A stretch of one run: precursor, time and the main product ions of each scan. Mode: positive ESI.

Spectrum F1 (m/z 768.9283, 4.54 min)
126.0220 : 171, 201.1608 : 415, 208.0634 : 361, 215.1762 : 186, 339.2654 : 611
464.2808 : 9999, 465.2820 : 2827, 466.2867 : 725, 482.2950 : 745, 483.3033 : 259
486.2676 : 538, 500.3005 : 176, 502.2290 : 649, 504.2747 : 711, 520.2440 : 222
522.2836 : 1142, 523.2834 : 324, 538.2794 : 169

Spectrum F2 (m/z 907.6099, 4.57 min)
227.1400 : 176, 319.2390 : 352, 337.2510 : 2488, 338.2561 : 635, 354.2767 : 9999
355.2797 : 2763, 356.2857 : 363, 372.2874 : 6923, 373.2913 : 1941, 374.2979 : 203
390.2996 : 1924, 391.3010 : 458, 408.3080 : 3579, 409.3119 : 873, 464.2827 : 4294
465.2816 : 1333, 466.2814 : 388, 482.2935 : 677

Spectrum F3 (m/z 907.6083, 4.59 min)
319.2361 : 273, 337.2520 : 2384, 338.2570 : 688, 354.2775 : 9999, 355.2777 : 2915
356.2833 : 514, 372.2880 : 6210, 373.2957 : 1755, 374.2901 : 278, 390.2971 : 1815
391.2838 : 309, 391.3072 : 356, 408.3100 : 3830, 409.3081 : 763, 464.2818 : 3698
465.2829 : 925, 466.2798 : 619, 482.2925 : 335

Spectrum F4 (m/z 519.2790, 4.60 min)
126.0222 : 1301, 148.0036 : 5029, 175.1494 : 906, 201.1626 : 1440, 208.0636 : 1415
215.1805 : 926, 302.1423 : 746, 321.2547 : 754, 337.2505 : 862, 339.2661 : 2037
462.2676 : 1103, 464.2821 : 9999, 465.2851 : 3112, 466.2812 : 1034, 486.2646 : 8573
502.2269 : 3808, 503.2306 : 1424, 504.2711 : 2016

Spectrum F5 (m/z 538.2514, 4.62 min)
105.0669 : 80, 126.0253 : 150, 148.0060 : 148, 187.1441 : 87, 211.1423 : 92
484.2476 : 145, 502.2277 : 584, 503.2431 : 296, 504.2326 : 96, 518.1809 : 103
518.2111 : 177, 520.1002 : 84, 520.2401 : 2340, 521.1838 : 225, 521.2421 : 784
522.1954 : 144, 522.2379 : 159, 538.2504 : 9999

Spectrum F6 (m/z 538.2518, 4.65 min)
148.0031 : 420, 161.1323 : 113, 163.1463 : 103, 217.1480 : 94, 253.2043 : 159
481.3128 : 97, 486.2582 : 113, 502.2229 : 676, 503.2378 : 224, 517.2062 : 103
518.2097 : 181, 520.1437 : 186, 520.2367 : 1892, 521.2459 : 666, 522.2117 : 118
522.2455 : 270, 523.2428 : 140, 538.2509 : 9999

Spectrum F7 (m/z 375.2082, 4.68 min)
97.0989 : 159, 130.0328 : 1521, 147.0997 : 201, 155.1037 : 166, 159.1178 : 261
164.0554 : 191, 171.1712 : 206, 205.0843 : 348, 220.0773 : 177, 220.0980 : 263
221.1096 : 7821, 222.0904 : 370, 222.1131 : 593, 223.1112 : 308, 246.1186 : 175
283.2401 : 191, 357.1890 : 232, 375.2086 : 9999

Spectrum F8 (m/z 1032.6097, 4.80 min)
339.2661 : 376, 399.3224 : 1017, 417.3269 : 679, 418.3355 : 307, 435.3465 : 268
453.3497 : 239, 462.2708 : 558, 464.2003 : 1042, 464.2810 : 9999, 465.2867 : 3484
466.2826 : 692, 480.2739 : 340, 482.2900 : 2013, 483.2992 : 652, 500.3031 : 1330
501.3066 : 270, 522.2865 : 329, 538.2849 : 243

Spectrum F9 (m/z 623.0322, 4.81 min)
287.9461 : 587, 289.9417 : 816, 329.9572 : 524, 331.9535 : 1284, 351.9585 : 903
353.9546 : 596, 393.9698 : 2567, 413.9755 : 1557, 415.9732 : 1347, 455.9872 : 2203
457.9831 : 750, 475.9928 : 2370, 477.9885 : 4893, 478.9877 : 511, 540.0068 : 9999
541.0085 : 1195, 558.0178 : 3319, 623.0328 : 8970

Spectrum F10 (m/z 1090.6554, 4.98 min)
379.3005 : 293, 381.3081 : 386, 399.3241 : 432, 457.3286 : 1169, 475.3368 : 410
504.2502 : 354, 504.3160 : 1900, 505.3140 : 624, 522.3239 : 9999, 523.3264 : 3552
524.3276 : 853, 540.3312 : 3357, 541.3348 : 914, 542.3358 : 355, 558.2717 : 300
558.3383 : 620, 559.3484 : 317, 580.3285 : 359

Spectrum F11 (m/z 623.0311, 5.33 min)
287.9482 : 603, 289.9429 : 825, 290.9266 : 755, 331.9536 : 1161, 349.9626 : 498
351.9553 : 752, 353.9526 : 651, 393.9706 : 2160, 413.9757 : 1677, 415.9726 : 1093
455.9846 : 2233, 457.9779 : 830, 475.9928 : 2896, 477.9898 : 4184, 540.0057 : 9999
541.0061 : 1049, 558.0172 : 3808, 623.0324 : 9554

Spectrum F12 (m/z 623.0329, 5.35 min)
125.9905 : 583, 289.9452 : 934, 331.9540 : 1050, 351.9613 : 1021, 353.9530 : 579
393.9695 : 2418, 395.9692 : 523, 413.9787 : 1620, 415.9693 : 1123, 455.9884 : 1863
457.9818 : 604, 475.9965 : 2341, 477.9883 : 3636, 478.9898 : 526, 540.0074 : 9999
541.0043 : 1110, 558.0175 : 3277, 623.0344 : 8127

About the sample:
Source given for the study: animalia
MS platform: maXis
Preparation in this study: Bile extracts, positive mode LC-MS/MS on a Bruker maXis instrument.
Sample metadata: material: bile; method: positive mode LC-MS/MS, maXis
Data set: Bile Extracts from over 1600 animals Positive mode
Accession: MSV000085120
